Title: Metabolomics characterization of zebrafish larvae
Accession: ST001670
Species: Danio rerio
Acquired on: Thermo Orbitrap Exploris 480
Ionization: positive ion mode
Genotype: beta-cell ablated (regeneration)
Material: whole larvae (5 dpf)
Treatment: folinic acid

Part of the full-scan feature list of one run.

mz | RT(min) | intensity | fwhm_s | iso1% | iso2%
264.126 | 2.13 | 1.7e5 | 8 | - | -
476.231 | 2.13 | 1.4e5 | 7 | 25 | -
442.226 | 2.13 | 9.5e4 | 14 | - | -
322.168 | 2.14 | 3.2e5 | 6 | - | -
352.216 | 2.14 | 2.6e5 | 8 | 18 | -
330.137 | 2.14 | 1.7e5 | 6 | - | -
252.126 | 2.14 | 1.6e5 | 5 | - | -
353.269 | 2.14 | 1.0e5 | 6 | - | -
397.141 | 2.14 | 7.7e4 | 5 | - | -
350.200 | 2.15 | 4.6e5 | 10 | 18 | -
392.186 | 2.15 | 2.5e5 | 8 | 28 | -
312.217 | 2.15 | 2.1e5 | 6 | 18 | -
370.145 | 2.15 | 1.1e5 | 5 | - | -
253.122 | 2.15 | 9.9e4 | 6 | - | -
375.159 | 2.17 | 7.0e4 | 6 | - | -
430.380 | 2.18 | 5.7e5 | 6 | 38 | -
386.164 | 2.18 | 5.4e5 | 5 | 24 | -
624.447 | 2.18 | 4.3e5 | 6 | 42 | 11
429.373 | 2.18 | 4.2e5 | 6 | - | -
320.153 | 2.18 | 4.0e5 | 5 | 18 | -
284.122 | 2.18 | 3.4e5 | 15 | - | -
341.154 | 2.18 | 3.2e5 | 6 | 25 | -
260.168 | 2.18 | 2.7e5 | 7 | 15 | -
250.111 | 2.18 | 2.1e5 | 8 | - | -
426.195 | 2.18 | 1.9e5 | 5 | 25 | -
610.432 | 2.18 | 1.8e5 | 5 | 38 | -
381.146 | 2.18 | 1.2e5 | 4 | - | -
606.413 | 2.18 | 1.0e5 | 4 | 61 | -
323.143 | 2.18 | 9.8e4 | 5 | - | -
340.194 | 2.18 | 9.3e4 | 6 | - | -
346.132 | 2.18 | 8.0e4 | 9 | - | -
592.397 | 2.18 | 7.0e4 | 5 | - | -
306.173 | 2.19 | 4.4e5 | 6 | 15 | -
499.353 | 2.19 | 2.5e5 | 5 | 36 | -
338.200 | 2.19 | 1.9e5 | 8 | - | -
272.222 | 2.19 | 1.7e5 | 9 | - | -
358.295 | 2.19 | 1.2e5 | 7 | - | -
360.274 | 2.19 | 9.8e4 | 5 | - | -
303.136 | 2.19 | 9.2e4 | 6 | - | -
236.165 | 2.19 | 9.1e4 | 5 | - | -
325.237 | 2.19 | 8.0e4 | 14 | - | -
786.528 | 2.20 | 2.3e5 | 10 | 46 | -
349.274 | 2.20 | 1.5e5 | 11 | - | -
336.184 | 2.21 | 4.5e5 | 5 | 14 | -
335.220 | 2.21 | 1.4e5 | 5 | - | -
597.488 | 2.21 | 1.3e5 | 8 | 40 | -
299.162 | 2.21 | 1.2e5 | 5 | - | -
372.148 | 2.21 | 8.4e4 | 4 | - | -
344.280 | 2.21 | 7.6e4 | 7 | - | -
349.199 | 2.21 | 6.7e4 | 5 | - | -
313.237 | 2.22 | 4.1e5 | 8 | 24 | -
328.212 | 2.22 | 3.6e5 | 10 | - | -
318.173 | 2.22 | 2.8e5 | 5 | - | -
574.314 | 2.22 | 2.7e5 | 7 | 35 | -
812.544 | 2.22 | 2.5e5 | 11 | - | -
250.119 | 2.22 | 1.6e5 | 6 | - | -
434.313 | 2.22 | 1.6e5 | 6 | - | -
314.132 | 2.22 | 1.1e5 | 10 | - | -
309.206 | 2.23 | 7.1e5 | 10 | 20 | -
326.196 | 2.23 | 6.7e5 | 5 | 18 | -
398.241 | 2.23 | 2.9e5 | 5 | - | -
281.211 | 2.23 | 2.6e5 | 8 | - | -
406.205 | 2.23 | 2.2e5 | 6 | - | -
622.405 | 2.23 | 1.8e5 | 7 | 49 | -
449.349 | 2.23 | 1.6e5 | 7 | - | -
773.495 | 2.23 | 1.1e5 | 5 | - | -
538.244 | 2.23 | 8.1e4 | 6 | - | -
436.146 | 2.23 | 7.2e4 | 5 | - | -
345.246 | 2.23 | 7.1e4 | 7 | - | -
407.302 | 2.25 | 6.3e5 | 7 | 22 | -
751.511 | 2.25 | 5.4e5 | 5 | 43 | -
475.340 | 2.25 | 5.0e5 | 7 | 33 | -
387.139 | 2.25 | 4.4e5 | 7 | 30 | -
329.153 | 2.25 | 4.0e5 | 7 | 27 | -
539.277 | 2.25 | 3.8e5 | 5 | 23 | -
564.321 | 2.25 | 2.8e5 | 5 | 31 | -
317.211 | 2.25 | 2.7e5 | 7 | - | -
358.223 | 2.25 | 2.6e5 | 9 | - | -
621.400 | 2.25 | 2.5e5 | 7 | - | -
193.101 | 2.25 | 1.8e5 | 9 | - | -
392.255 | 2.25 | 1.7e5 | 7 | - | -
324.184 | 2.25 | 1.6e5 | 11 | - | -
277.216 | 2.25 | 1.6e5 | 14 | - | -
328.248 | 2.25 | 1.5e5 | 7 | - | -
623.504 | 2.25 | 1.3e5 | 8 | - | -
310.201 | 2.25 | 1.3e5 | 7 | - | -
473.338 | 2.25 | 1.3e5 | 5 | - | -
137.587 | 2.25 | 1.1e5 | 6 | - | -
484.400 | 2.25 | 1.1e5 | 5 | - | -
258.079 | 2.25 | 1.1e5 | 3 | - | -
404.100 | 2.25 | 1.1e5 | 5 | - | -
571.270 | 2.25 | 1.0e5 | 5 | - | -
98.322 | 2.25 | 9.8e4 | 5 | - | -
532.330 | 2.25 | 9.4e4 | 4 | - | -
809.544 | 2.25 | 8.9e4 | 7 | - | -
239.201 | 2.25 | 8.6e4 | 11 | - | -
85.394 | 2.25 | 7.6e4 | 4 | - | -
453.356 | 2.26 | 3.5e5 | 5 | - | -
174.128 | 2.26 | 1.8e5 | 230 | - | -
444.297 | 2.26 | 1.1e5 | 7 | - | -
299.222 | 2.26 | 9.4e4 | 11 | - | -
578.372 | 2.26 | 8.9e4 | 4 | - | -
346.259 | 2.26 | 8.8e4 | 31 | - | -
308.153 | 2.26 | 8.7e4 | 9 | - | -
796.572 | 2.26 | 8.6e4 | 5 | - | -
323.222 | 2.26 | 7.8e4 | 11 | - | -
342.227 | 2.27 | 3.2e5 | 8 | 26 | -
564.356 | 2.27 | 2.8e5 | 7 | - | -
237.112 | 2.27 | 2.3e5 | 7 | - | -
640.442 | 2.27 | 2.1e5 | 7 | 40 | -
381.315 | 2.27 | 1.8e5 | 5 | 39 | -
209.096 | 2.27 | 1.6e5 | 5 | - | -
403.133 | 2.27 | 1.6e5 | 6 | - | -
300.217 | 2.27 | 1.5e5 | 9 | - | -
813.548 | 2.27 | 1.4e5 | 9 | - | -
452.322 | 2.27 | 1.2e5 | 9 | - | -
229.079 | 2.27 | 1.2e5 | 3 | - | -
452.373 | 2.27 | 1.1e5 | 7 | - | -
286.238 | 2.27 | 1.1e5 | 13 | - | -
313.159 | 2.27 | 1.1e5 | 7 | - | -
415.321 | 2.27 | 1.1e5 | 6 | - | -
309.170 | 2.27 | 1.0e5 | 18 | - | -
414.215 | 2.27 | 9.7e4 | 7 | - | -
98.323 | 2.27 | 9.3e4 | 4 | - | -
253.195 | 2.27 | 8.8e4 | 3 | - | -
318.228 | 2.27 | 8.3e4 | 7 | - | -
808.579 | 2.27 | 7.9e4 | 6 | - | -
567.367 | 2.27 | 7.8e4 | 3 | - | -
356.243 | 2.27 | 7.5e4 | 12 | - | -
94.066 | 2.27 | 7.5e4 | 5 | - | -
225.091 | 2.27 | 7.4e4 | 3 | - | -
221.096 | 2.27 | 7.1e4 | 6 | - | -
393.299 | 2.28 | 5.7e5 | 5 | - | -
372.128 | 2.28 | 4.7e5 | 8 | 18 | -
285.206 | 2.28 | 4.6e5 | 7 | 20 | -
389.112 | 2.28 | 4.1e5 | 7 | 35 | -
294.206 | 2.28 | 3.9e5 | 7 | 20 | -
269.086 | 2.28 | 3.7e5 | 5 | - | -
313.201 | 2.28 | 3.3e5 | 8 | - | -
390.194 | 2.28 | 3.0e5 | 6 | - | -
293.175 | 2.28 | 2.9e5 | 10 | - | -
345.185 | 2.28 | 2.8e5 | 9 | - | -
221.117 | 2.28 | 2.7e5 | 9 | - | -
283.190 | 2.28 | 2.7e5 | 9 | - | -
274.084 | 2.28 | 2.6e5 | 5 | - | -
209.117 | 2.28 | 2.6e5 | 14 | - | -
279.196 | 2.28 | 2.5e5 | 10 | - | -
257.057 | 2.28 | 2.5e5 | 5 | - | -
311.222 | 2.28 | 2.2e5 | 18 | - | -
222.103 | 2.28 | 2.2e5 | 5 | - | -
299.185 | 2.28 | 2.1e5 | 9 | - | -
427.353 | 2.28 | 2.0e5 | 5 | - | -
258.170 | 2.28 | 1.8e5 | 12 | - | -
251.201 | 2.28 | 1.7e5 | 18 | - | -
241.180 | 2.28 | 1.6e5 | 7 | - | -
366.249 | 2.28 | 1.5e5 | 7 | - | -
294.137 | 2.28 | 1.5e5 | 8 | - | -
159.117 | 2.28 | 1.5e5 | 9 | - | -
431.068 | 2.28 | 1.5e5 | 5 | - | -
473.266 | 2.28 | 1.4e5 | 6 | - | -
291.232 | 2.28 | 1.4e5 | 5 | - | -
316.248 | 2.28 | 1.3e5 | 9 | - | -
255.195 | 2.28 | 1.3e5 | 10 | - | -
201.033 | 2.28 | 1.2e5 | 6 | - | -
376.192 | 2.28 | 1.1e5 | 5 | - | -
343.169 | 2.28 | 1.1e5 | 9 | - | -
327.217 | 2.28 | 1.1e5 | 20 | - | -
314.196 | 2.28 | 1.1e5 | 14 | - | -
297.206 | 2.28 | 1.1e5 | 10 | - | -
232.170 | 2.28 | 1.0e5 | 6 | - | -
341.196 | 2.28 | 1.0e5 | 15 | - | -
301.217 | 2.28 | 1.0e5 | 8 | - | -
344.207 | 2.28 | 9.9e4 | 14 | - | -
337.200 | 2.28 | 9.9e4 | 13 | - | -
424.290 | 2.28 | 9.7e4 | 3 | - | -
406.139 | 2.28 | 9.4e4 | 4 | - | -
263.201 | 2.28 | 9.3e4 | 12 | - | -
460.150 | 2.28 | 9.2e4 | 7 | - | -
314.232 | 2.28 | 9.2e4 | 5 | - | -
283.227 | 2.28 | 9.0e4 | 11 | - | -
479.283 | 2.28 | 9.0e4 | 4 | - | -
340.212 | 2.28 | 8.7e4 | 7 | - | -
530.315 | 2.28 | 8.6e4 | 4 | - | -
398.221 | 2.28 | 8.6e4 | 5 | - | -
315.196 | 2.28 | 8.5e4 | 8 | - | -
339.217 | 2.28 | 8.5e4 | 15 | - | -
372.275 | 2.28 | 8.2e4 | 11 | - | -
394.226 | 2.28 | 7.8e4 | 8 | - | -
484.116 | 2.28 | 7.8e4 | 3 | - | -
558.135 | 2.28 | 7.4e4 | 5 | - | -
231.174 | 2.28 | 6.8e4 | 4 | - | -
205.101 | 2.28 | 6.6e4 | 5 | - | -
82.053 | 2.29 | 4.2e5 | 46 | - | -
307.190 | 2.29 | 1.7e5 | 12 | - | -
223.112 | 2.29 | 1.3e5 | 7 | - | -
236.128 | 2.29 | 1.2e5 | 5 | - | -
286.201 | 2.29 | 1.2e5 | 9 | - | -
256.154 | 2.29 | 1.1e5 | 9 | - | -
370.259 | 2.29 | 1.1e5 | 6 | - | -
232.137 | 2.29 | 1.1e5 | 7 | - | -
